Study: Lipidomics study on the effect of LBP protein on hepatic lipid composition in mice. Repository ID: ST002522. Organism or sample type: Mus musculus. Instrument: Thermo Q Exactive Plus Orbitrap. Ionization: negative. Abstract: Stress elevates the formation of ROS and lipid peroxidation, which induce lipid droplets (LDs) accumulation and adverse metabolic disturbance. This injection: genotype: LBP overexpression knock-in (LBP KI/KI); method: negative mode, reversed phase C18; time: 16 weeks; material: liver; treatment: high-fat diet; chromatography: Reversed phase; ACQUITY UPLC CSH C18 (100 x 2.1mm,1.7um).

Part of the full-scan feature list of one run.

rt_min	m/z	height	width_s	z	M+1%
9.81	320.884	1.3e5	36	-	-
9.81	435.891	1.0e5	32	-	-
9.81	822.478	1.0e5	7	-	-
9.81	1036.468	9.7e4	8	-	-
9.81	962.465	8.9e4	6	-	-
9.81	824.540	8.8e4	12	1	60
9.81	248.898	8.3e4	18	-	-
9.81	1030.450	7.7e4	11	-	-
9.81	895.481	6.7e4	6	-	-
9.81	404.926	4.9e4	11	-	-
9.84	968.481	2.5e5	10	1	56
9.84	952.544	1.1e5	7	-	-
9.84	910.448	8.1e4	6	-	-
9.84	890.463	7.1e4	8	-	-
9.84	560.474	4.4e4	11	-	-
9.86	1023.534	2.5e5	7	-	-
9.86	214.998	1.4e5	33	-	-
9.86	1091.520	7.7e4	8	-	-
9.86	1069.513	6.5e4	10	-	-
9.86	202.938	5.1e4	16	-	-
9.86	225.895	4.3e4	16	-	-
9.86	472.333	4.1e4	14	-	-
9.88	930.549	2.8e5	8	1	58
9.88	1092.505	2.2e5	8	1	84
9.88	219.897	1.9e5	7	-	-
9.88	1025.521	1.7e5	7	-	-
9.88	219.653	1.5e5	7	-	-
9.88	848.313	1.5e5	5	-	-
9.88	1137.499	1.1e5	7	-	-
9.88	281.174	7.4e4	21	-	-
9.88	1065.521	6.9e4	7	-	-
9.88	214.143	5.7e4	21	-	-
9.88	214.992	5.4e4	16	-	-
9.88	229.030	4.0e4	10	-	-
9.91	1076.531	3.1e5	8	1	60
9.91	1150.535	2.8e5	8	1	59
9.91	1713.176	2.8e5	6	-	-
9.91	1004.534	2.2e5	8	1	67
9.91	895.578	2.1e5	6	-	-
9.91	962.548	2.0e5	7	1	82
9.91	992.565	1.9e5	8	1	53
9.91	998.534	1.5e5	7	-	-
9.91	1030.536	1.5e5	7	1	76
9.91	1160.491	1.4e5	8	1	96
9.91	1020.520	1.4e5	10	1	68
9.91	960.493	1.3e5	8	1	64
9.91	1060.553	1.2e5	7	-	-
9.91	1072.520	1.1e5	8	1	64
9.91	492.359	9.3e4	34	-	-
9.91	1098.523	8.5e4	7	-	-
9.91	219.904	7.9e4	7	-	-
9.91	236.644	7.1e4	6	-	-
9.91	253.106	6.3e4	20	-	-
9.91	214.990	5.5e4	18	-	-
9.91	214.013	5.0e4	19	-	-
9.91	243.060	4.9e4	19	-	-
9.91	327.252	4.3e4	18	-	-
9.93	1144.518	2.3e5	7	1	48
9.93	210.948	2.0e5	72	-	-
9.93	858.521	1.4e5	8	1	53
9.93	493.239	1.3e5	14	-	-
9.93	1218.519	9.7e4	10	-	-
9.93	1212.505	8.5e4	10	1	65
9.93	270.214	8.5e4	50	-	-
9.93	299.184	8.0e4	19	-	-
9.93	335.889	8.0e4	39	-	-
9.93	215.066	7.3e4	32	-	-
9.93	1228.475	7.2e4	8	-	-
9.93	467.240	7.0e4	16	-	-
9.93	243.086	5.0e4	29	-	-
9.95	926.469	2.0e5	5	-	-
9.95	842.586	1.8e5	7	-	-
9.95	204.955	1.1e5	34	-	-
9.95	294.951	1.0e5	30	-	-
9.95	341.267	8.4e4	33	-	-
9.95	297.169	6.7e4	28	-	-
9.95	293.210	6.2e4	34	-	-
9.95	214.949	6.0e4	18	-	-
9.95	403.262	3.9e4	25	-	-
9.95	406.878	3.9e4	21	-	-
9.97	326.901	2.5e5	14	-	-
9.97	902.509	1.9e5	7	1	62
9.97	333.133	1.5e5	36	-	-
9.97	304.912	1.4e5	12	-	-
9.97	299.917	1.2e5	51	-	-
9.97	788.577	1.1e5	8	-	-
9.97	374.904	7.8e4	8	-	-
9.97	248.898	7.6e4	10	-	-
9.97	436.875	7.5e4	11	-	-
9.97	439.886	7.1e4	10	-	-
9.97	279.855	5.8e4	8	-	-
9.97	468.893	5.6e4	10	-	-
9.97	269.138	4.7e4	12	-	-
9.97	443.863	4.1e4	7	-	-
10.00	816.511	3.0e5	7	1	56
10.00	446.903	2.6e5	12	-	-
10.00	884.498	1.5e5	7	-	-
10.00	276.798	1.4e5	6	-	-
10.00	211.881	1.3e5	8	-	-
10.00	582.878	1.2e5	8	-	-
